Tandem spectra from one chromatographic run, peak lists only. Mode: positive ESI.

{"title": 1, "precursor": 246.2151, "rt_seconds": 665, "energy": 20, "peaks": [[246.212, 100]]}

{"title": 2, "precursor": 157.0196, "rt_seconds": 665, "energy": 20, "peaks": [[110.075, 39], [98.979, 100]]}

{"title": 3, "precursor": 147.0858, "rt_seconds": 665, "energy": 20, "peaks": [[130.054, 36], [84.048, 100]]}

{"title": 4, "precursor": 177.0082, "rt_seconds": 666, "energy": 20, "peaks": [[118.089, 100], [70.068, 36]]}

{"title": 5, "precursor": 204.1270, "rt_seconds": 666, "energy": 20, "peaks": [[85.031, 100]]}

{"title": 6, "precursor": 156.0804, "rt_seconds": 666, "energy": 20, "peaks": [[116.990, 26], [110.074, 32], [98.978, 100]]}

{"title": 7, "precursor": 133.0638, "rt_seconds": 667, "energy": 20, "peaks": [[88.042, 42], [74.027, 100]]}

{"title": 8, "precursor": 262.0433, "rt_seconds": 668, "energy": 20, "peaks": [[216.037, 44], [159.054, 33], [137.035, 37], [136.080, 84], [119.023, 35], [116.989, 35], [101.012, 33], [98.979, 100]]}

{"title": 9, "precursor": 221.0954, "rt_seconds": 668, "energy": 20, "peaks": [[98.978, 100]]}

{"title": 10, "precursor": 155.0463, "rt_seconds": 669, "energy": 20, "peaks": [[110.075, 100], [98.978, 99]]}

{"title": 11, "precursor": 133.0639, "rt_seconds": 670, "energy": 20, "peaks": [[76.043, 100], [74.027, 84]]}

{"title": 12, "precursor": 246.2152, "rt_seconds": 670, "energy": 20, "peaks": [[246.211, 100], [88.079, 19], [70.067, 30]]}

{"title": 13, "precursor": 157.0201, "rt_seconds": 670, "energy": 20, "peaks": [[116.990, 59], [110.075, 70], [98.979, 100]]}

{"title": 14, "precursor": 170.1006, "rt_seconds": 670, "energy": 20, "peaks": [[170.097, 13], [125.094, 9], [124.091, 100], [109.080, 20], [97.080, 6], [96.071, 18], [83.063, 17], [81.048, 8]]}

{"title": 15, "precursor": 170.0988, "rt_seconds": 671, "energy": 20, "peaks": [[170.097, 14], [125.094, 7], [124.091, 100], [109.080, 14], [97.080, 7], [96.071, 20], [83.063, 14], [81.048, 6]]}

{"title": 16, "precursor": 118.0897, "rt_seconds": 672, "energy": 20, "peaks": [[118.090, 100]]}

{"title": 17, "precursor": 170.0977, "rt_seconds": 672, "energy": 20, "peaks": [[170.097, 17], [125.094, 8], [124.091, 100], [109.079, 20], [97.080, 7], [96.072, 22], [83.064, 19], [81.047, 7]]}

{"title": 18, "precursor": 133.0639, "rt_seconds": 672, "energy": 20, "peaks": [[76.042, 100], [74.026, 98]]}

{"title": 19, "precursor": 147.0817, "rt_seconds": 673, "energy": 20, "peaks": [[130.054, 23], [84.047, 100]]}

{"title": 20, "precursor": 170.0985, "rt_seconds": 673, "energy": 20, "peaks": [[170.096, 14], [125.094, 7], [125.075, 5], [124.091, 100], [109.080, 15], [97.079, 8], [96.072, 20], [83.063, 19], [81.048, 5]]}

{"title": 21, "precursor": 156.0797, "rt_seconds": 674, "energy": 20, "peaks": [[116.989, 22], [110.075, 100], [98.979, 51], [83.063, 29]]}

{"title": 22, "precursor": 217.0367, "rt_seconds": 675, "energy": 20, "peaks": [[135.000, 15], [116.990, 23], [98.979, 100]]}

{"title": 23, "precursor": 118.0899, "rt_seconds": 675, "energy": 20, "peaks": [[118.090, 100]]}

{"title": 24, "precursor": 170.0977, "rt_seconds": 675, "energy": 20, "peaks": [[170.097, 12], [125.094, 7], [124.091, 100], [109.080, 14], [97.079, 8], [96.072, 14], [83.064, 19], [81.048, 4]]}

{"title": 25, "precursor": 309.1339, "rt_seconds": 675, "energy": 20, "peaks": [[309.134, 39], [291.125, 63], [273.114, 100], [225.091, 44], [208.066, 51], [130.053, 91], [97.032, 63]]}

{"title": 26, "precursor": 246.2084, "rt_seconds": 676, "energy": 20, "peaks": [[246.211, 100], [228.200, 25], [70.069, 28]]}

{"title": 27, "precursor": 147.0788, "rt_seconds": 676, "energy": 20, "peaks": [[130.054, 25], [84.047, 100]]}

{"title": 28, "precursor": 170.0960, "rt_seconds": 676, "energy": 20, "peaks": [[170.096, 13], [125.094, 9], [124.091, 100], [109.079, 15], [97.078, 7], [96.071, 18], [83.063, 17], [68.052, 5]]}

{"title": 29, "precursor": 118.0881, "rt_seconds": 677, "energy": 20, "peaks": [[118.090, 100]]}

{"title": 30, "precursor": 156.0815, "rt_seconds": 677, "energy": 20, "peaks": [[110.075, 100], [98.979, 51], [83.063, 22]]}

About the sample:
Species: Homo sapiens
MS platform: Bruker Impact II QqTOF
Preparation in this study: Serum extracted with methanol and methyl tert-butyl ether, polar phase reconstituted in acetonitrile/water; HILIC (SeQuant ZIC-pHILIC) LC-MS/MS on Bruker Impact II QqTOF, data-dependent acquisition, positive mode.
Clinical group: decompensated NAFLD-related cirrhosis
Material: serum
Method: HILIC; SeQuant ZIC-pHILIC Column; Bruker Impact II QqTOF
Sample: chromatography: HILIC; SeQuant ZIC-pHILIC Column
Study: Cirrhosis-related metabolomics study
Accession: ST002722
